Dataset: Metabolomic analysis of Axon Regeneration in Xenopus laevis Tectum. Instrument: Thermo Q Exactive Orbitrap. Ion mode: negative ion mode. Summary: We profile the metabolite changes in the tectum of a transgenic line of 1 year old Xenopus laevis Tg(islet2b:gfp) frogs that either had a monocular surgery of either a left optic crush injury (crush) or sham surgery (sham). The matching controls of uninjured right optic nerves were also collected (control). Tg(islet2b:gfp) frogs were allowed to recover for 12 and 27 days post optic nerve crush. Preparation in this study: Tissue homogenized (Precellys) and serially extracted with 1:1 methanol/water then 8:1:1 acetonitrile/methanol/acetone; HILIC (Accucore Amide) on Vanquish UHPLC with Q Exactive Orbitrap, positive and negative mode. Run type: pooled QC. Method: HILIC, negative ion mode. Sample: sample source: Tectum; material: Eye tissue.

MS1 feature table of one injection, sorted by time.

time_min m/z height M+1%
0.40 276.110 1.5e3 -
0.40 323.014 1.5e3 -
0.40 164.102 9.3e2 -
0.44 118.004 2.2e4 -
0.44 180.973 2.1e4 -
0.44 135.970 2.0e4 -
0.44 224.803 1.9e4 -
0.44 256.050 1.8e4 10
0.44 328.128 1.5e4 19
0.44 128.959 1.5e4 -
0.44 172.083 1.5e4 -
0.44 248.961 1.3e4 -
0.44 300.097 1.2e4 -
0.44 226.801 1.1e4 -
0.44 222.080 1.1e4 20
0.44 190.004 1.0e4 -
0.44 259.001 9.6e3 -
0.44 129.975 9.3e3 -
0.44 314.113 8.6e3 -
0.44 236.096 7.7e3 -
0.44 321.103 5.8e3 -
0.44 249.099 5.1e3 -
0.44 277.131 4.9e3 -
0.44 252.109 4.3e3 -
0.44 423.208 4.2e3 -
0.44 318.087 4.0e3 -
0.44 279.056 3.8e3 -
0.44 368.084 3.8e3 -
0.44 117.018 3.7e3 -
0.44 209.061 3.7e3 -
0.44 264.935 3.7e3 -
0.44 296.982 3.3e3 -
0.44 433.236 3.1e3 -
0.44 128.932 3.1e3 -
0.44 238.093 2.8e3 -
0.44 197.923 2.3e3 -
0.44 395.176 2.1e3 -
0.44 117.020 1.9e3 -
0.44 183.920 1.9e3 -
0.44 144.056 1.9e3 -
0.44 308.172 1.8e3 -
0.44 116.024 1.7e3 -
0.44 132.019 1.6e3 -
0.44 132.826 1.5e3 -
0.44 132.851 1.4e3 -
0.44 87.715 1.4e3 -
0.44 210.900 1.2e3 -
0.44 259.988 1.0e3 -
0.44 636.370 9.1e2 -
0.44 295.986 8.5e2 -
0.44 182.022 8.4e2 -
0.49 112.982 1.5e4 -
0.49 191.855 1.5e4 -
0.49 134.868 1.3e4 -
0.49 263.115 5.0e3 -
0.49 224.983 4.3e3 -
0.49 236.081 3.5e3 -
0.49 155.870 2.5e3 -
0.49 143.864 2.4e3 -
0.49 112.997 2.2e3 -
0.49 136.865 2.1e3 -
0.49 287.152 2.0e3 -
0.49 218.088 1.7e3 -
0.49 118.991 1.6e3 -
0.49 159.007 9.9e2 -
0.53 134.894 1.1e3 -
0.56 233.827 1.5e3 -
0.58 176.817 2.2e4 -
0.58 107.993 2.2e4 -
0.58 309.959 2.2e4 -
0.58 177.865 2.2e4 -
0.58 146.938 1.7e4 -
0.58 246.805 1.7e4 -
0.58 125.899 1.7e4 -
0.58 244.807 1.7e4 -
0.58 182.896 1.6e4 -
0.58 144.894 1.5e4 -
0.58 172.084 1.4e4 -
0.58 112.987 1.1e4 -
0.58 82.953 1.1e4 -
0.58 125.898 1.0e4 -
0.58 98.906 8.3e3 -
0.58 144.893 7.8e3 -
0.58 126.880 7.7e3 -
0.58 179.902 7.1e3 -
0.58 180.813 6.8e3 -
0.58 229.791 6.3e3 -
0.58 127.896 6.0e3 -
0.58 287.078 6.0e3 -
0.58 312.732 6.0e3 -
0.58 108.934 5.6e3 -
0.58 146.891 5.4e3 -
0.58 112.987 5.2e3 -
0.58 152.925 5.0e3 -
0.58 84.950 5.0e3 -
0.58 210.884 5.0e3 -
0.58 100.904 4.6e3 -
0.58 316.801 4.3e3 -
0.58 139.896 4.2e3 -
0.58 314.729 4.1e3 -
0.58 267.748 4.0e3 -
0.58 116.927 3.9e3 -
0.58 253.773 3.9e3 -
0.58 182.810 3.9e3 -
0.58 248.802 3.7e3 -
0.58 107.955 3.3e3 -
0.58 286.073 3.3e3 -
0.58 162.834 3.2e3 -
0.58 309.067 3.2e3 -
0.58 308.770 3.1e3 -
0.58 159.886 3.0e3 -
0.58 110.933 3.0e3 -
0.58 154.923 3.0e3 -
0.58 100.903 2.8e3 -
0.58 146.907 2.7e3 -
0.58 318.798 2.6e3 -
0.58 124.954 2.5e3 -
0.58 94.003 2.3e3 -
0.58 311.956 2.3e3 -
0.58 113.017 2.3e3 -
0.58 348.010 2.2e3 -
0.58 182.899 2.2e3 -
0.58 350.008 2.1e3 -
0.58 87.716 2.0e3 -
0.58 301.100 1.9e3 -
0.58 468.078 1.9e3 -
0.58 257.919 1.9e3 -
0.58 414.106 1.8e3 -
0.58 333.995 1.8e3 -
0.58 167.900 1.8e3 -
0.58 158.072 1.7e3 -
0.58 201.821 1.6e3 -
0.58 223.002 1.5e3 -
0.58 211.058 1.5e3 -
0.58 423.233 1.5e3 -
0.58 149.010 1.4e3 -
0.58 212.882 1.4e3 -
0.58 536.065 1.2e3 -
0.58 191.997 1.1e3 -
0.63 148.952 2.2e4 -
0.63 310.734 4.1e3 -
0.63 472.039 2.1e3 -
0.66 264.009 5.6e3 -
0.70 265.148 1.7e4 -
0.70 195.805 5.8e3 -
0.70 161.864 2.6e3 -
0.70 123.910 1.6e3 -
0.70 189.892 1.3e3 -
0.70 340.203 1.1e3 -
0.74 135.970 2.2e4 -
0.74 325.185 1.4e4 20
0.74 311.169 1.0e4 22
0.74 309.102 1.9e3 -
0.74 162.902 1.8e3 -
0.77 128.959 2.2e4 -
0.77 182.896 1.7e4 -
0.77 253.773 1.5e4 -
0.77 255.771 1.4e4 -
0.77 216.877 9.3e3 -
0.77 222.830 9.1e3 -
0.77 162.834 8.7e3 -
0.77 224.827 8.6e3 -
0.77 236.759 7.2e3 -
0.77 192.928 6.8e3 -
0.77 289.744 5.5e3 -
0.77 287.747 5.4e3 -
0.77 138.906 3.9e3 -
0.77 178.904 3.6e3 -
0.77 159.859 2.6e3 -
0.77 127.869 2.2e3 -
0.77 150.002 1.6e3 -
0.79 234.761 2.2e4 -
0.79 197.802 1.9e4 -
0.79 197.802 7.7e3 -
0.79 177.844 5.7e3 -
0.79 182.874 1.7e3 -
0.79 195.794 1.0e3 -
0.83 241.758 1.3e4 -
0.83 199.800 1.0e4 -
0.83 243.755 9.4e3 -
0.83 239.760 7.5e3 -
0.83 199.799 3.6e3 -
0.86 126.880 2.0e4 -
0.86 165.836 1.3e4 -
0.86 195.814 1.2e4 -
0.86 195.815 1.2e4 -
0.86 160.845 9.4e3 -
0.86 222.811 9.3e3 -
0.86 195.804 6.9e3 -
0.86 179.841 5.6e3 -
0.86 206.789 5.4e3 -
0.86 247.810 4.4e3 -
0.86 384.936 4.3e3 -
0.86 490.072 3.3e3 -
0.86 488.075 3.1e3 -
0.86 197.780 3.0e3 -
0.86 245.752 2.8e3 -
0.86 206.840 2.2e3 -
0.86 249.808 2.1e3 -
0.86 197.837 2.1e3 -
0.86 124.885 2.0e3 -
0.86 216.822 2.0e3 -
0.86 197.835 1.9e3 -
0.86 199.797 1.9e3 -
0.86 195.783 1.9e3 -
0.86 195.738 1.8e3 -
0.86 172.829 1.7e3 -
0.86 181.838 1.6e3 -
0.86 199.775 1.4e3 -
0.86 464.075 1.3e3 -
0.86 333.800 1.2e3 -
0.86 199.729 1.1e3 -
0.86 124.894 1.0e3 -
0.93 187.041 1.6e4 -
0.93 107.993 1.6e4 -
0.93 189.931 1.5e4 -
0.93 129.975 1.4e4 -
0.93 128.877 1.2e4 -
0.93 178.880 1.2e4 -
0.93 174.864 1.0e4 -
0.93 102.956 9.1e3 -
0.93 326.830 8.1e3 11
0.93 162.842 8.0e3 -
0.93 168.875 6.7e3 -
0.93 297.153 4.9e3 -
0.93 215.868 4.6e3 -
0.93 84.950 3.8e3 -
0.93 104.953 3.8e3 -
0.93 181.899 3.1e3 -
0.93 296.744 2.9e3 -
0.93 160.836 2.9e3 -
0.93 194.924 2.8e3 -
0.93 217.865 2.8e3 -
0.93 326.904 2.7e3 -
0.93 306.773 2.5e3 -
0.93 130.874 2.2e3 -
0.93 300.738 2.1e3 -
0.93 162.860 2.1e3 -
0.93 168.835 1.9e3 -
0.93 260.916 1.8e3 -
0.93 160.788 1.6e3 -
0.93 160.848 1.5e3 -
0.93 160.007 1.5e3 -
0.93 162.845 1.4e3 -
0.93 344.361 1.4e3 -
0.93 466.072 1.3e3 -
0.93 326.698 1.3e3 -
0.93 305.776 1.3e3 -
0.93 208.826 1.1e3 -
0.93 237.861 1.1e3 -
0.97 258.916 1.2e4 -
0.97 160.845 7.1e3 -
0.97 203.844 5.6e3 -
0.97 192.928 5.5e3 -
0.97 80.973 5.5e3 -
0.97 171.870 5.1e3 -
0.97 163.846 4.9e3 -
0.97 204.791 4.8e3 -
0.97 339.200 4.7e3 -
0.97 211.830 3.3e3 -
0.97 90.979 3.1e3 -
0.97 208.786 2.9e3 -
0.97 170.833 2.5e3 -
0.97 92.927 2.5e3 -
0.97 252.778 2.4e3 -
0.97 257.919 2.4e3 -
0.97 112.996 2.3e3 -
0.97 127.869 2.2e3 -
0.97 194.103 1.9e3 -
0.97 160.862 1.9e3 -
0.97 195.837 1.7e3 -
0.97 160.819 1.7e3 -
0.97 172.910 1.7e3 -
0.97 162.859 1.6e3 -
0.97 224.971 1.4e3 -
0.97 162.782 1.2e3 -
0.97 87.712 1.2e3 -
0.97 221.903 1.2e3 -
0.97 254.906 1.2e3 -
1.00 324.700 2.6e3 -
1.00 316.739 2.6e3 -
1.00 208.985 1.4e3 -
1.03 226.801 1.8e4 -
1.03 186.001 1.6e4 -
1.03 185.845 9.8e3 -
1.03 228.799 6.2e3 -
1.03 159.844 5.8e3 -
1.03 125.872 3.7e3 -
1.03 164.832 3.3e3 -
1.03 197.778 2.5e3 -
1.03 197.733 1.9e3 -
1.03 322.702 1.6e3 -
1.03 160.786 1.5e3 -
1.03 287.002 1.4e3 -
1.03 162.902 1.2e3 -
1.06 248.960 2.3e4 -
1.06 191.000 2.1e4 -
1.06 197.804 1.6e4 -
1.06 183.848 1.5e4 -
1.06 197.803 1.5e4 -
1.06 135.970 1.4e4 -
1.06 231.932 1.1e4 -
1.06 316.948 9.5e3 -
1.06 259.816 9.2e3 -
1.06 248.887 7.6e3 -
1.06 126.904 7.4e3 -
1.06 264.935 5.5e3 -
1.06 169.873 4.9e3 -
1.06 332.091 4.9e3 -
1.06 157.862 4.6e3 -
1.06 170.943 4.5e3 -
1.06 332.922 3.7e3 -
1.06 342.120 3.1e3 -
1.06 160.847 2.4e3 -
1.06 112.952 2.3e3 -
1.06 253.827 2.3e3 -
1.06 265.851 2.2e3 -
1.06 267.953 2.0e3 -
1.06 232.932 1.8e3 -
1.06 258.819 1.8e3 -
1.06 254.775 1.7e3 -
1.06 210.823 1.6e3 -
1.06 90.997 1.5e3 -
1.06 291.741 1.5e3 -
1.06 219.855 1.2e3 -
1.06 468.897 1.0e3 -
1.10 187.842 1.5e3 -
1.13 138.005 7.3e3 -
1.13 240.855 5.5e3 -
1.13 316.875 2.7e3 -
1.13 113.001 1.4e3 -
1.13 258.047 1.3e3 -
1.13 112.993 9.1e2 -
1.17 238.858 9.4e3 -
1.17 186.864 1.4e3 -
1.23 105.959 9.4e3 -
1.23 225.826 1.5e3 -
1.23 171.830 8.5e2 -
1.27 242.899 2.3e4 -
1.27 168.886 2.2e4 -
1.27 265.877 2.2e4 -
1.27 227.794 2.2e4 -
1.27 188.894 1.9e4 -
1.27 189.931 1.9e4 -
1.27 143.864 1.8e4 -
1.27 195.906 1.7e4 -
1.27 213.883 1.6e4 -
1.27 178.880 1.5e4 -
1.27 122.893 1.5e4 -
1.27 210.867 1.5e4 -
1.27 115.003 1.3e4 -
1.27 119.946 1.3e4 -
1.27 199.886 1.3e4 -
1.27 244.807 1.2e4 -
1.27 255.771 1.2e4 -
1.27 197.963 1.2e4 -
1.27 253.773 1.2e4 -
1.27 138.005 1.2e4 -
1.27 142.896 1.1e4 -
1.27 246.805 1.1e4 -
1.27 215.877 1.1e4 -
1.27 237.886 9.9e3 -
1.27 102.956 9.7e3 -
1.27 196.946 9.1e3 -
1.27 159.886 8.7e3 -
1.27 175.981 8.4e3 -
1.27 218.881 7.3e3 -
1.27 124.983 7.1e3 -
1.27 257.768 7.0e3 -
1.27 210.884 6.5e3 -
1.27 267.874 6.2e3 -
1.27 103.919 5.4e3 -
1.27 206.921 5.3e3 -
1.27 184.902 4.5e3 -
1.27 149.912 4.4e3 -
1.27 110.975 4.4e3 -
1.27 173.084 4.3e3 -
1.27 275.906 4.3e3 -
1.27 248.802 4.0e3 -
1.27 313.737 3.9e3 -
1.27 124.890 3.9e3 -
1.27 231.810 3.9e3 -
1.27 315.734 3.8e3 -
1.27 217.874 3.7e3 -
1.27 153.899 3.7e3 -
1.27 188.858 3.7e3 -
1.27 233.808 3.6e3 -
1.27 145.949 3.4e3 -
1.27 196.892 3.3e3 -
1.27 145.861 3.2e3 -
1.27 190.855 2.9e3 -
1.27 161.883 2.7e3 -
1.27 343.894 2.6e3 -
1.27 236.005 2.6e3 -
1.27 286.088 2.4e3 -
1.27 130.957 2.4e3 -
1.27 218.875 2.1e3 -
1.27 260.828 2.0e3 -
1.27 209.919 1.9e3 -
1.27 91.876 1.8e3 -
